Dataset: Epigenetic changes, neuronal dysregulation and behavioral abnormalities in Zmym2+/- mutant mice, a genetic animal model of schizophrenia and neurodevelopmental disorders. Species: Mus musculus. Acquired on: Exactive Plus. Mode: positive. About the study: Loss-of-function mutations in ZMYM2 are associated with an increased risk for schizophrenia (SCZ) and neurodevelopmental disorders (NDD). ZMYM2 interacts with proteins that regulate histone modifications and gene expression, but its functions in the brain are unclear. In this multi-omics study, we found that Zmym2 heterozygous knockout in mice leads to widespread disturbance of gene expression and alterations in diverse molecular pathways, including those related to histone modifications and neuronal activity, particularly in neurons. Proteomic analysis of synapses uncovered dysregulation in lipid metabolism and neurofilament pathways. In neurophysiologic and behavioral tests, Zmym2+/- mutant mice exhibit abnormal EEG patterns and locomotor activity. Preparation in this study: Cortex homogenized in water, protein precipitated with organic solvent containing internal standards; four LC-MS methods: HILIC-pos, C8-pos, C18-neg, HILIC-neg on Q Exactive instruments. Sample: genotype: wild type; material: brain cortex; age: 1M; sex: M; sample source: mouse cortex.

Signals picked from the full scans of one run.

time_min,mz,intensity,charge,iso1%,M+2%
7.44,455.410,1.9e5,-,-,-
7.44,441.358,1.8e5,-,-,-
7.44,419.388,1.4e5,-,-,-
7.44,430.353,1.3e5,-,-,-
7.44,609.509,1.1e5,-,-,-
7.44,740.603,1.1e5,-,-,-
7.44,511.400,1.1e5,-,-,-
7.44,670.561,1.1e5,-,-,-
7.44,642.495,1.0e5,-,-,-
7.44,565.482,1.0e5,-,-,-
7.44,822.565,1.0e5,-,-,-
7.44,449.399,1.0e5,-,-,-
7.44,724.573,9.8e4,-,-,-
7.44,836.544,9.5e4,-,-,-
7.44,493.388,9.1e4,-,-,-
7.44,656.511,9.0e4,-,-,-
7.44,325.273,9.0e4,-,-,-
7.44,585.492,8.7e4,-,-,-
7.44,402.322,8.6e4,-,-,-
7.44,445.408,8.3e4,-,-,-
7.44,479.373,8.1e4,-,-,-
7.44,547.435,8.0e4,-,-,-
7.44,523.399,7.9e4,-,-,-
7.44,621.509,7.8e4,-,-,-
7.44,533.456,7.7e4,-,-,-
7.44,469.352,7.7e4,-,-,-
7.44,549.488,7.7e4,-,-,-
7.44,655.570,7.7e4,-,-,-
7.44,572.489,7.5e4,-,-,-
7.44,784.629,7.4e4,-,-,-
7.44,658.525,7.1e4,-,-,-
7.45,608.465,5.6e5,1,43,19
7.45,453.352,3.2e5,1,37,-
7.45,567.498,2.4e5,-,-,-
7.45,598.504,2.2e5,-,-,-
7.45,626.536,2.0e5,1,39,-
7.45,483.405,1.9e5,-,-,-
7.45,280.103,1.9e5,-,-,-
7.45,469.389,1.8e5,-,-,-
7.45,469.425,1.7e5,-,-,-
7.45,612.484,1.5e5,-,-,-
7.45,495.405,1.4e5,-,-,-
7.45,521.457,1.1e5,-,-,-
7.45,493.425,1.1e5,-,-,-
7.45,628.516,1.1e5,-,-,-
7.45,656.546,1.0e5,-,-,-
7.45,537.488,9.1e4,-,-,-
7.45,738.624,9.0e4,-,-,-
7.45,672.541,8.9e4,-,-,-
7.45,569.479,8.4e4,-,-,-
7.45,353.305,8.3e4,-,-,-
7.45,441.321,7.9e4,-,-,-
7.45,544.421,7.8e4,-,-,-
7.45,263.934,7.7e4,-,-,-
7.45,742.582,7.6e4,-,-,-
7.45,754.582,7.6e4,-,-,-
7.45,546.437,7.5e4,-,-,-
7.45,515.413,7.3e4,-,-,-
7.45,335.294,7.3e4,-,-,-
7.45,297.243,7.1e4,-,-,-
7.45,413.363,3.9e5,1,20,-
7.45,822.700,1.7e5,-,-,-
7.45,388.342,1.6e5,-,-,-
7.45,416.373,1.5e5,-,-,-
7.45,401.378,1.5e5,-,-,-
7.45,343.284,1.4e5,-,-,-
7.45,584.525,1.4e5,1,38,-
7.45,584.453,1.4e5,-,-,-
7.45,472.363,1.3e5,-,-,-
7.45,231.908,1.3e5,-,-,-
7.45,626.500,1.2e5,-,-,-
7.45,596.525,1.2e5,-,-,-
7.45,794.195,1.2e5,-,-,-
7.45,313.288,1.1e5,-,-,-
7.45,435.384,1.0e5,-,-,-
7.45,421.367,1.0e5,-,-,-
7.45,479.410,9.5e4,-,-,-
7.45,497.384,9.4e4,-,-,-
7.45,374.326,8.8e4,-,-,-
7.45,563.467,8.8e4,-,-,-
7.45,835.712,8.8e4,-,-,-
7.45,770.613,8.2e4,1,66,-
7.45,640.479,7.7e4,-,-,-
7.45,495.366,7.5e4,-,-,-
7.45,518.406,7.0e4,-,-,-
7.46,795.699,7.1e5,1,59,20
7.46,404.389,3.7e5,1,29,-
7.46,243.211,2.9e5,1,23,-
7.46,387.362,2.9e5,1,33,-
7.46,553.483,2.8e5,-,-,-
7.46,495.441,2.3e5,-,-,-
7.46,257.226,2.0e5,-,-,-
7.46,481.425,1.8e5,-,-,-
7.46,486.452,1.8e5,1,47,-
7.46,823.692,1.6e5,-,-,-
7.46,467.369,1.5e5,-,-,-
7.46,985.868,1.4e5,2,138,-
7.46,792.575,1.4e5,-,-,-
7.46,327.290,1.4e5,-,-,-
7.46,654.532,1.4e5,-,-,-
7.46,393.336,1.4e5,-,-,-
7.46,486.379,1.4e5,-,-,-
7.46,525.415,1.2e5,-,-,-
7.46,551.467,1.1e5,-,-,-
7.46,339.290,1.1e5,-,-,-
7.46,614.500,1.0e5,-,-,-
7.46,670.526,1.0e5,-,-,-
7.46,754.619,1.0e5,-,-,-
7.46,483.368,9.7e4,-,-,-
7.46,844.671,9.5e4,2,84,-
7.46,535.472,9.4e4,-,-,-
7.46,451.342,9.0e4,-,-,-
7.46,229.195,8.4e4,-,-,-
7.46,686.520,8.2e4,-,-,-
7.46,530.442,8.0e4,-,-,-
7.46,600.015,7.9e4,-,-,-
7.46,367.321,7.8e4,-,-,-
7.46,391.357,7.5e4,-,-,-
7.46,768.560,7.3e4,-,-,-
7.46,700.535,7.2e4,-,-,-
7.46,766.620,7.1e4,-,-,-
7.46,792.691,2.6e5,2,139,-
7.46,386.378,1.5e5,-,-,-
7.46,543.481,1.1e5,-,-,-
7.46,439.341,9.7e4,-,-,-
7.46,452.355,9.2e4,-,-,-
7.46,463.414,8.9e4,-,-,-
7.46,629.519,8.2e4,-,-,-
7.46,423.383,7.3e4,-,-,-
7.46,232.928,7.3e4,-,-,-
7.46,315.253,7.2e4,-,-,-
7.46,260.959,7.0e4,-,-,-
7.47,399.311,1.3e5,-,-,-
7.47,287.273,1.2e5,-,-,-
7.47,329.268,1.1e5,-,-,-
7.47,407.352,1.1e5,-,-,-
7.47,682.597,1.1e5,-,-,-
7.47,233.226,1.1e5,-,-,-
7.47,285.258,1.0e5,-,-,-
7.47,698.557,1.0e5,-,-,-
7.47,395.316,9.8e4,-,-,-
7.47,435.346,9.4e4,-,-,-
7.47,491.446,9.1e4,-,-,-
7.47,543.445,8.8e4,-,-,-
7.47,275.924,8.5e4,-,-,-
7.47,273.257,8.3e4,-,-,-
7.47,768.598,7.8e4,-,-,-
7.47,586.505,7.7e4,-,-,-
7.47,455.373,1.8e5,-,-,-
7.47,246.944,1.7e5,-,-,-
7.47,599.510,1.6e5,-,-,-
7.47,259.242,1.1e5,-,-,-
7.47,539.432,1.1e5,-,-,-
7.47,600.519,1.0e5,-,-,-
7.47,385.295,9.3e4,-,-,-
7.47,542.406,9.0e4,-,-,-
7.47,247.242,8.4e4,-,-,-
7.47,593.514,8.2e4,-,-,-
7.47,824.695,8.1e4,-,-,-
7.47,738.588,7.8e4,-,-,-
7.47,579.462,7.2e4,-,-,-
7.47,586.431,7.0e4,-,-,-
7.48,821.696,2.8e5,-,-,-
7.48,539.467,2.6e5,-,-,-
7.48,399.347,2.5e5,-,-,-
7.48,570.509,2.1e5,-,-,-
7.48,654.566,1.7e5,-,-,-
7.48,486.415,1.6e5,1,38,-
7.48,512.467,1.3e5,-,-,-
7.48,423.347,1.2e5,-,-,-
7.48,355.284,1.2e5,-,-,-
7.48,710.593,1.2e5,-,-,-
7.48,581.514,1.2e5,-,-,-
7.48,227.183,1.1e5,-,-,-
7.48,483.441,1.1e5,-,-,-
7.48,642.531,1.1e5,-,-,-
7.48,370.335,1.0e5,-,-,-
7.48,808.549,9.7e4,-,-,-
7.48,579.498,9.1e4,-,-,-
7.48,600.484,9.0e4,-,-,-
7.48,577.483,8.6e4,-,-,-
7.48,597.509,8.2e4,-,-,-
7.48,337.274,7.8e4,-,-,-
7.48,381.336,7.6e4,-,-,-
7.48,372.320,7.3e4,-,-,-
7.48,509.457,2.7e5,-,-,-
7.48,453.394,2.0e5,-,-,-
7.48,357.300,1.9e5,-,-,-
7.48,528.426,1.8e5,-,-,-
7.48,514.410,1.7e5,-,-,-
7.48,696.578,1.3e5,-,-,-
7.48,570.437,1.3e5,-,-,-
7.48,537.452,1.2e5,-,-,-
7.48,509.420,1.1e5,-,-,-
7.48,726.587,9.5e4,-,-,-
7.48,623.524,9.5e4,-,-,-
7.48,571.476,9.5e4,-,-,-
7.48,455.337,9.2e4,-,-,-
7.48,752.604,9.2e4,-,-,-
7.48,696.542,8.9e4,-,-,-
7.48,367.285,8.4e4,-,-,-
7.48,750.507,8.3e4,-,-,-
7.48,624.556,7.7e4,-,-,-
7.48,459.423,7.1e4,-,-,-
7.48,269.247,7.0e4,-,-,-
7.48,385.346,2.2e5,1,32,-
7.48,584.489,2.0e5,-,-,-
7.48,473.440,1.7e5,-,-,-
7.48,500.431,1.6e5,-,-,-
7.48,640.515,1.3e5,-,-,-
7.48,724.609,1.1e5,-,-,-
7.48,686.555,1.0e5,-,-,-
7.48,477.430,9.9e4,-,-,-
7.48,654.495,8.7e4,-,-,-
7.48,714.551,8.6e4,-,-,-
7.48,572.452,8.4e4,-,-,-
7.48,549.451,8.2e4,-,-,-
7.48,600.447,7.7e4,-,-,-
7.48,384.334,7.4e4,-,-,-
7.48,535.436,7.4e4,-,-,-
7.48,700.571,7.1e4,-,-,-
7.48,451.415,7.0e4,-,-,-
7.49,228.933,2.2e5,-,-,-
7.49,556.494,2.2e5,-,-,-
7.49,511.436,1.9e5,-,-,-
7.49,427.342,1.6e5,-,-,-
7.49,668.547,1.6e5,-,-,-
7.49,458.384,1.5e5,-,-,-
7.49,523.436,1.2e5,-,-,-
7.49,351.290,1.1e5,-,-,-
7.49,553.447,1.1e5,-,-,-
7.49,481.389,1.1e5,-,-,-
7.49,595.493,9.2e4,-,-,-
7.49,684.541,9.2e4,-,-,-
7.49,395.352,8.5e4,-,-,-
7.49,768.634,8.4e4,-,-,-
7.49,698.592,8.3e4,-,-,-
7.49,558.474,8.2e4,-,-,-
7.49,593.477,8.0e4,-,-,-
7.49,682.527,7.9e4,-,-,-
7.49,561.450,7.4e4,-,-,-
7.49,630.494,7.2e4,-,-,-
7.49,430.389,2.0e5,1,29,-
7.49,467.410,1.8e5,-,-,-
7.49,640.551,1.8e5,-,-,-
7.49,542.442,1.8e5,-,-,-
7.49,528.463,1.7e5,-,-,-
7.49,383.316,1.6e5,-,-,-
7.49,682.562,1.5e5,-,-,-
7.49,556.422,1.3e5,-,-,-
7.49,523.473,1.3e5,-,-,-
7.49,586.469,1.1e5,-,-,-
7.49,684.576,1.0e5,-,-,-
7.49,756.598,8.8e4,-,-,-
7.49,437.399,8.4e4,-,-,-
7.49,628.479,8.3e4,-,-,-
7.49,286.939,7.6e4,-,-,-
7.49,557.461,7.4e4,-,-,-
7.49,824.543,7.1e4,-,-,-
7.50,226.180,7.4e5,-,-,-
7.50,383.331,2.2e5,-,-,-
7.50,411.383,2.1e5,1,37,-
7.50,514.447,1.6e5,-,-,-
7.50,472.400,1.5e5,-,-,-
7.50,458.348,1.4e5,-,-,-
7.50,428.410,1.4e5,-,-,-
7.50,598.469,1.3e5,-,-,-
7.50,444.368,1.3e5,-,-,-
7.50,461.362,9.9e4,-,-,-
7.50,638.536,9.1e4,-,-,-
7.50,510.460,8.9e4,-,-,-
7.50,528.390,8.3e4,-,-,-
7.50,281.248,8.2e4,-,-,-
7.50,505.290,7.1e4,-,-,-
7.50,557.497,1.0e5,-,-,-
7.50,666.567,8.9e4,-,-,-
7.50,598.541,7.8e4,-,-,-
7.50,341.361,7.2e4,-,-,-
7.51,432.885,8.0e4,-,-,-
7.52,425.399,1.9e5,-,-,-
7.52,296.921,1.2e5,-,-,-
7.52,668.581,1.2e5,-,-,-
7.52,220.934,1.0e5,-,-,-
7.52,453.430,7.3e4,-,-,-
7.52,571.513,8.8e4,-,-,-
7.52,568.529,8.6e4,-,-,-
7.52,642.211,8.2e4,-,-,-
7.52,652.551,8.2e4,-,-,-
7.52,234.950,7.7e4,-,-,-
7.53,282.905,1.7e5,-,-,-
7.53,524.550,8.2e4,-,-,-
7.53,540.498,7.2e4,-,-,-
7.53,553.390,3.6e5,1,32,-
7.53,562.450,1.1e5,-,-,-
7.54,442.404,1.2e5,1,39,-
7.57,516.427,1.1e5,1,48,-
7.57,547.403,8.5e4,-,-,-
7.57,578.446,1.9e5,1,26,-
7.58,526.483,9.8e4,-,-,-
7.58,569.385,4.3e5,1,33,-
7.58,446.421,1.7e5,1,30,-
7.58,429.394,1.2e5,-,-,-
7.59,399.383,8.3e4,-,-,-
7.59,288.922,1.5e5,-,-,-
7.59,409.383,1.3e5,1,39,-
7.60,427.378,5.3e5,1,26,-
7.60,451.376,2.6e5,1,28,-
7.60,444.405,2.0e5,-,-,-
7.60,444.420,7.6e4,-,-,-
7.60,324.893,7.1e4,-,-,-
7.61,449.361,1.4e5,-,-,-
7.61,491.408,1.0e5,1,33,-
7.61,486.452,2.8e5,1,32,-
7.64,652.516,1.9e5,1,46,-
7.65,238.067,3.3e5,-,-,-
7.66,657.235,1.3e5,1,34,-
7.66,918.487,8.0e4,2,106,-
7.67,385.274,3.9e5,1,25,-
7.67,889.499,1.1e5,1,60,-
7.68,867.517,1.1e5,1,57,-
7.72,860.544,1.5e5,1,57,-
7.73,678.507,8.0e5,1,38,-
7.74,428.410,2.0e5,-,-,-
7.74,433.365,1.7e5,1,26,-
7.74,425.399,1.6e5,1,24,-
7.74,474.452,1.2e5,-,-,-
7.75,411.383,3.9e5,1,27,-
7.75,465.392,3.1e5,1,35,-
7.75,680.513,8.6e4,-,-,-
7.77,390.371,8.5e4,-,-,-
7.77,368.389,4.1e5,-,-,-
7.78,675.544,2.0e5,1,41,-
7.78,404.313,7.1e4,-,-,-
7.80,296.220,1.1e5,-,-,-
7.82,439.415,9.4e4,-,-,-
7.83,522.598,2.0e5,1,44,-
7.83,444.420,1.6e5,-,-,-
7.83,385.235,1.3e5,-,-,-
7.83,697.486,8.9e4,1,58,-
7.84,441.394,1.1e5,-,-,-
7.90,465.392,6.3e5,1,32,-
7.90,460.436,2.0e5,1,34,-
7.90,443.410,1.9e5,-,-,-
7.90,500.468,1.4e5,1,39,-
7.90,474.452,8.3e4,1,41,-
7.90,704.523,6.4e5,1,43,11
7.91,409.383,7.3e4,-,-,-
7.92,449.376,1.1e5,-,-,-
7.93,532.470,7.3e4,-,-,-
7.93,441.298,2.3e5,-,-,-
7.93,700.573,8.4e4,-,-,-
7.94,780.529,1.2e5,1,46,-
7.94,701.559,2.8e5,1,44,-
7.94,366.140,2.4e5,1,16,-
7.94,772.938,4.8e5,2,88,-
7.94,450.158,1.1e5,-,-,-
7.94,791.912,1.0e5,2,117,-
7.97,721.586,2.4e5,1,46,10
7.97,479.408,1.1e5,-,-,-
7.98,452.363,5.4e5,1,41,8
7.98,429.373,5.2e5,-,-,-
7.98,430.379,3.8e5,1,35,7
7.98,488.434,7.9e4,-,-,-
7.98,425.399,1.3e5,1,28,-
7.98,445.368,9.2e4,1,27,-
7.98,292.956,7.9e4,-,-,-
8.00,692.523,2.5e5,1,39,16
8.00,728.523,1.1e5,1,54,-
8.00,442.426,8.0e4,-,-,-
8.03,930.485,1.0e5,2,112,-
8.04,778.539,8.0e5,1,49,13
8.04,920.498,3.2e5,-,-,-
8.04,920.999,1.3e5,-,-,-
8.04,960.449,9.2e4,2,116,-
8.04,719.571,2.8e5,1,40,-
8.04,936.521,2.1e5,2,101,-
8.04,941.475,1.2e5,2,101,-
8.05,369.384,7.6e5,-,-,-
8.05,919.495,5.7e5,2,96,-
8.05,949.459,1.6e5,2,93,-
8.05,736.492,1.6e5,1,53,-
8.05,928.009,1.5e5,2,94,-
8.05,800.519,7.5e4,1,65,-
8.05,938.468,2.1e5,2,100,-
8.05,274.092,9.8e4,-,-,-
8.09,518.494,1.3e5,1,33,-
8.09,558.487,4.2e5,1,38,8
8.09,536.504,3.3e5,1,37,-
8.09,918.460,1.3e5,-,-,-
8.10,902.495,2.1e5,1,61,17
8.10,680.547,1.0e5,1,63,-
8.10,668.619,7.8e4,1,47,-
8.10,776.233,9.9e4,1,67,64
8.11,828.555,8.8e4,1,48,-
8.12,806.545,1.9e5,1,48,-
8.12,726.588,1.3e5,1,44,-
8.12,750.565,7.2e4,1,45,-
8.14,444.420,7.1e4,-,-,-
8.15,856.513,6.0e5,1,56,18
8.15,832.513,9.9e4,-,-,-
